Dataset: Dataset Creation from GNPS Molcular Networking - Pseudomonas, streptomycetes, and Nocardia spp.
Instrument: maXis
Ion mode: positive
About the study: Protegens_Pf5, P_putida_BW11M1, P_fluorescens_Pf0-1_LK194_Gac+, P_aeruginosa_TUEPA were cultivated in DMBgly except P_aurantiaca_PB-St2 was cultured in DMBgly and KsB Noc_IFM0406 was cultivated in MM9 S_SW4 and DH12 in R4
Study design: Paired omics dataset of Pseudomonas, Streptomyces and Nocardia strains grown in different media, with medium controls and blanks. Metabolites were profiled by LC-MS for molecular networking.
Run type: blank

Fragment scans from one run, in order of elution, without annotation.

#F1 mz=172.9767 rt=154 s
mass/charge:
150.014, 132.003, 126.998, 122.020, 119.950, 114.971, 104.009, 88.014, 84.960, 78.997
height:
26, 55, 24, 68, 28, 25, 51, 100, 67, 22

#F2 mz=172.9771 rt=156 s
mass/charge:
150.014, 132.004, 122.019, 119.952, 114.972, 104.009, 99.004, 88.014, 84.960, 80.993
height:
40, 39, 66, 29, 49, 48, 36, 75, 100, 41

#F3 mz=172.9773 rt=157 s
mass/charge:
150.013, 132.003, 124.967, 122.019, 114.972, 104.009, 88.014, 84.960, 80.993, 55.934
height:
35, 28, 21, 56, 55, 50, 58, 100, 23, 30

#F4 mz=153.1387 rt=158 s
mass/charge:
153.139, 110.060, 110.009, 100.025, 86.993, 84.011, 82.014, 70.980, 68.982, 66.019
height:
92, 26, 22, 27, 70, 16, 41, 20, 100, 27

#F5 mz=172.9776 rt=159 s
mass/charge:
150.015, 132.003, 122.020, 119.951, 114.972, 104.009, 99.003, 88.014, 84.960, 55.934
height:
22, 29, 57, 29, 35, 38, 25, 60, 100, 25

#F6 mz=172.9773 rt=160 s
mass/charge:
132.003, 122.019, 119.951, 114.972, 108.989, 104.009, 88.953, 88.014, 84.960, 55.934
height:
41, 72, 41, 39, 25, 39, 24, 90, 100, 40

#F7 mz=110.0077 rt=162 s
mass/charge:
96.990, 92.051, 90.948, 87.993, 86.993, 82.065, 78.985, 68.982, 67.042, 62.990
height:
42, 33, 34, 58, 100, 40, 59, 84, 41, 34

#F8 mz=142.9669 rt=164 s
mass/charge:
124.076, 122.019, 104.008, 102.091, 88.076, 84.960, 80.993, 78.997, 62.982, 60.987
height:
45, 89, 100, 33, 40, 82, 54, 33, 51, 33

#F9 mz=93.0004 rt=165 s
mass/charge:
91.014, 84.011, 82.014, 72.028, 71.029, 68.050, 66.044, 65.039, 60.985, 56.966
height:
31, 7, 100, 10, 28, 7, 5, 8, 5, 6

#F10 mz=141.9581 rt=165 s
mass/charge:
124.076, 122.019, 104.008, 102.092, 97.968, 88.076, 84.960, 80.993, 71.049, 62.982
height:
47, 100, 48, 35, 18, 74, 18, 33, 20, 39

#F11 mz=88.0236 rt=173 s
mass/charge:
86.060, 84.960, 82.941, 72.937, 70.065, 69.067, 68.049, 62.982, 60.986, 60.973
height:
29, 16, 10, 48, 100, 10, 9, 9, 9, 9

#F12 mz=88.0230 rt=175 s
mass/charge:
86.059, 82.981, 81.937, 78.998, 77.006, 72.937, 72.044, 70.942, 70.065, 55.934
height:
25, 5, 17, 6, 5, 30, 8, 5, 100, 7

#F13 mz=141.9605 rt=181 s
mass/charge:
124.077, 122.019, 104.009, 96.081, 88.076, 84.961, 80.993, 71.049, 62.983, 60.987
height:
39, 100, 96, 34, 60, 51, 43, 23, 43, 43

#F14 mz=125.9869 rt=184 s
mass/charge:
124.076, 96.081, 96.045, 84.960, 81.070, 81.056, 80.050, 79.054, 69.069, 68.050
height:
44, 54, 6, 100, 7, 5, 8, 9, 6, 8

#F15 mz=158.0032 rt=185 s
mass/charge:
125.003, 116.978, 106.992, 102.092, 88.076, 86.993, 84.960, 78.997, 72.986, 63.002
height:
28, 31, 48, 39, 29, 28, 28, 57, 100, 56

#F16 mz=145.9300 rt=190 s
mass/charge:
124.015, 122.019, 118.065, 106.005, 104.009, 99.003, 88.076, 84.960, 80.992, 62.982
height:
89, 100, 41, 43, 56, 38, 56, 76, 85, 48

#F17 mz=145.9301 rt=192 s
mass/charge:
124.016, 122.020, 118.065, 104.009, 102.092, 99.003, 88.076, 84.960, 80.992, 62.982
height:
37, 100, 38, 51, 21, 33, 58, 47, 70, 50

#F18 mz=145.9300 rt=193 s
mass/charge:
124.015, 122.020, 118.065, 106.004, 104.009, 102.092, 84.960, 80.993, 62.982, 60.986
height:
68, 100, 33, 33, 61, 26, 51, 69, 65, 43

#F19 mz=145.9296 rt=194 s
mass/charge:
144.139, 124.015, 122.019, 104.009, 90.989, 88.076, 84.960, 80.993, 62.982, 60.986
height:
18, 44, 100, 82, 18, 43, 27, 60, 45, 17

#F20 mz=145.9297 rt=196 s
mass/charge:
124.015, 122.019, 104.008, 99.004, 88.076, 84.960, 80.993, 78.997, 62.982, 60.986
height:
23, 100, 70, 26, 27, 23, 32, 22, 37, 19

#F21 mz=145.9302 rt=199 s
mass/charge:
124.015, 122.019, 104.009, 99.003, 91.055, 88.076, 84.960, 80.993, 78.997, 62.982
height:
73, 100, 91, 47, 48, 55, 56, 70, 53, 96

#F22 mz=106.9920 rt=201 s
mass/charge:
105.045, 99.948, 96.988, 92.049, 86.992, 84.960, 82.980, 72.938, 68.983, 56.964
height:
55, 38, 46, 36, 75, 100, 49, 33, 50, 73

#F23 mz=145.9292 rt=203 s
mass/charge:
124.014, 122.020, 118.066, 104.009, 99.003, 90.989, 88.076, 84.960, 80.993, 62.982
height:
39, 100, 49, 64, 36, 34, 62, 59, 64, 32

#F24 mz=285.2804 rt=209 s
mass/charge:
263.907, 262.928, 244.938, 135.115, 131.001, 109.102, 85.101, 83.085, 71.084, 69.070
height:
100, 17, 14, 12, 14, 13, 25, 21, 13, 23

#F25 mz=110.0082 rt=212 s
mass/charge:
105.003, 99.948, 96.992, 86.993, 84.959, 82.066, 78.984, 68.982, 67.042, 65.039
height:
28, 46, 32, 93, 25, 34, 27, 100, 29, 32

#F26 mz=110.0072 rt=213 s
mass/charge:
105.004, 99.948, 96.989, 86.993, 82.065, 78.984, 68.983, 65.039, 60.986, 56.965
height:
61, 39, 52, 79, 55, 43, 100, 36, 36, 36

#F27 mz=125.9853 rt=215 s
mass/charge:
124.076, 96.081, 94.065, 84.960, 83.060, 80.993, 80.050, 79.055, 69.070, 68.982
height:
28, 43, 5, 100, 4, 4, 6, 5, 5, 6

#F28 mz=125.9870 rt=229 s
mass/charge:
124.076, 124.040, 96.081, 84.960, 81.070, 80.049, 79.054, 78.034, 69.070, 68.050
height:
39, 5, 39, 100, 6, 13, 8, 6, 11, 7

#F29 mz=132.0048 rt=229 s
mass/charge:
126.998, 118.983, 108.987, 99.003, 88.013, 84.959, 80.993, 78.997, 62.983, 60.987
height:
46, 52, 36, 59, 72, 58, 100, 76, 46, 39

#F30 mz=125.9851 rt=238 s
mass/charge:
124.076, 124.040, 96.081, 96.044, 84.960, 81.070, 80.049, 79.054, 69.070, 68.983
height:
50, 8, 49, 6, 100, 6, 17, 9, 6, 6

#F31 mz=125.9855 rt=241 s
mass/charge:
124.076, 124.039, 97.083, 96.081, 94.065, 84.960, 82.064, 80.049, 79.055, 69.070
height:
40, 5, 4, 34, 4, 100, 4, 4, 9, 10

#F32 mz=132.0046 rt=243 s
mass/charge:
108.987, 104.009, 99.003, 97.008, 88.014, 84.960, 80.993, 78.998, 62.982, 60.986
height:
29, 28, 54, 28, 35, 89, 100, 47, 33, 40

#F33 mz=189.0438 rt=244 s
mass/charge:
142.124, 118.943, 114.971, 113.964, 107.951, 97.969, 90.948, 84.960, 56.965, 55.934
height:
15, 18, 24, 13, 15, 40, 13, 100, 21, 21

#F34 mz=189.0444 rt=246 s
mass/charge:
135.946, 128.939, 118.943, 117.935, 114.972, 98.097, 90.948, 84.959, 72.938, 55.934
height:
19, 23, 29, 22, 24, 26, 25, 100, 31, 26

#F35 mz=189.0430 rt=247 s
mass/charge:
136.952, 121.966, 118.943, 98.096, 97.969, 90.948, 84.960, 74.953, 56.965, 55.935
height:
27, 25, 57, 28, 51, 29, 100, 23, 25, 43

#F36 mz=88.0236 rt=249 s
mass/charge:
86.060, 82.979, 81.938, 72.938, 71.068, 70.065, 69.032, 60.987, 56.965, 55.934
height:
17, 9, 19, 20, 7, 100, 7, 17, 29, 15

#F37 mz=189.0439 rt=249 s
mass/charge:
142.123, 136.954, 128.019, 124.967, 118.942, 113.964, 97.970, 84.960, 81.071, 55.934
height:
32, 28, 29, 21, 100, 24, 53, 69, 22, 54

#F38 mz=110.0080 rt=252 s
mass/charge:
100.949, 99.948, 96.987, 92.050, 90.947, 86.993, 72.937, 68.982, 67.041, 65.039
height:
22, 75, 59, 19, 20, 77, 47, 100, 30, 42

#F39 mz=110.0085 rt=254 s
mass/charge:
105.004, 99.948, 92.050, 90.947, 86.994, 82.065, 72.937, 68.982, 67.935, 56.964
height:
52, 100, 40, 80, 47, 85, 41, 71, 66, 44

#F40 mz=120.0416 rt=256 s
mass/charge:
120.044, 96.995, 93.053, 92.050, 80.981, 79.985, 78.985, 72.081, 65.039, 56.965
height:
18, 25, 6, 100, 3, 3, 53, 6, 89, 3

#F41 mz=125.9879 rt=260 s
mass/charge:
124.076, 124.039, 109.029, 96.081, 96.044, 84.960, 81.057, 80.049, 69.070, 56.965
height:
38, 7, 6, 42, 6, 100, 8, 6, 8, 5

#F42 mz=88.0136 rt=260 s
mass/charge:
86.060, 78.997, 72.937, 71.070, 70.941, 70.065, 70.013, 68.049, 65.038, 57.934
height:
54, 16, 98, 27, 36, 100, 25, 21, 16, 30

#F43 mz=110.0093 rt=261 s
mass/charge:
99.948, 96.988, 92.049, 90.948, 86.992, 82.065, 81.938, 72.938, 69.984, 68.982
height:
35, 17, 22, 21, 65, 24, 15, 46, 16, 100

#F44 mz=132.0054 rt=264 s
mass/charge:
116.933, 108.988, 99.003, 88.015, 86.097, 84.959, 80.993, 78.997, 62.982, 60.987
height:
48, 48, 73, 44, 40, 62, 100, 64, 57, 46

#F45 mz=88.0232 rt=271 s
mass/charge:
86.060, 82.981, 80.940, 78.983, 72.938, 70.065, 68.050, 61.008, 57.935, 56.965
height:
18, 14, 20, 30, 50, 100, 12, 14, 19, 50

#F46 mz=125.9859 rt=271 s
mass/charge:
124.076, 102.971, 96.081, 84.960, 81.058, 80.050, 79.054, 78.033, 69.070, 68.050
height:
33, 4, 39, 100, 4, 9, 5, 8, 11, 5

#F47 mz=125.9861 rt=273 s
mass/charge:
124.076, 124.039, 96.081, 94.066, 84.960, 82.064, 81.058, 80.050, 79.055, 69.070
height:
46, 6, 45, 11, 100, 5, 7, 18, 8, 5

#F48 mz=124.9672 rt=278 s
mass/charge:
110.975, 106.065, 96.081, 94.067, 84.960, 81.057, 80.050, 79.054, 78.034, 69.069
height:
5, 5, 41, 4, 100, 7, 8, 7, 4, 4

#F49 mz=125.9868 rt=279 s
mass/charge:
124.076, 124.040, 96.081, 91.054, 84.960, 82.065, 80.050, 79.054, 69.070, 68.049
height:
39, 5, 45, 4, 100, 7, 7, 11, 6, 6

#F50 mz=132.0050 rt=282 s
mass/charge:
126.999, 122.020, 108.988, 104.008, 99.004, 88.014, 84.960, 80.993, 78.997, 62.982
height:
25, 38, 48, 27, 100, 38, 34, 66, 35, 42

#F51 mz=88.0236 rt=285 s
mass/charge:
86.060, 81.937, 78.985, 72.937, 70.065, 68.952, 68.051, 60.986, 56.965, 55.981
height:
29, 15, 26, 70, 100, 15, 17, 17, 52, 36

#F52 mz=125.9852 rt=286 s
mass/charge:
124.076, 96.081, 96.044, 94.066, 84.960, 81.057, 80.050, 79.054, 69.070, 67.055
height:
41, 48, 6, 8, 100, 5, 10, 7, 5, 6

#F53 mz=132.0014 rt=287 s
mass/charge:
108.987, 104.009, 99.003, 90.988, 88.014, 84.960, 80.992, 78.997, 62.982, 60.986
height:
45, 47, 46, 33, 30, 32, 100, 30, 38, 55

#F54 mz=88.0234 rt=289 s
mass/charge:
86.062, 81.936, 76.980, 72.938, 72.044, 71.069, 70.065, 68.049, 60.957, 56.965
height:
45, 26, 19, 72, 25, 16, 100, 27, 17, 30

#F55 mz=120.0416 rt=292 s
mass/charge:
120.044, 110.061, 97.994, 96.995, 93.053, 92.050, 78.985, 72.081, 66.042, 65.039
height:
16, 4, 3, 18, 5, 100, 44, 4, 6, 77

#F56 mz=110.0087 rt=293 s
mass/charge:
105.003, 99.948, 96.989, 92.050, 86.993, 82.014, 80.050, 72.937, 68.982, 65.039
height:
53, 54, 45, 51, 100, 30, 53, 64, 93, 36

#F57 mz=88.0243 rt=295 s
mass/charge:
86.061, 84.958, 72.937, 71.940, 70.941, 70.065, 68.952, 62.981, 56.967, 55.981
height:
16, 8, 29, 12, 11, 100, 8, 9, 16, 13

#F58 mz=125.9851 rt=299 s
mass/charge:
124.076, 124.039, 97.085, 96.081, 94.065, 84.960, 81.070, 80.049, 79.054, 69.070
height:
35, 7, 6, 57, 7, 100, 7, 11, 5, 12

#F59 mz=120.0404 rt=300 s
mass/charge:
110.062, 96.995, 93.053, 92.050, 80.981, 78.985, 72.080, 66.041, 66.034, 65.039
height:
2, 16, 7, 100, 3, 45, 2, 3, 2, 82

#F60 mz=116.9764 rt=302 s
mass/charge:
96.996, 92.050, 91.054, 78.985, 75.027, 72.939, 72.081, 68.982, 67.935, 65.039
height:
15, 100, 3, 34, 7, 4, 12, 3, 3, 63
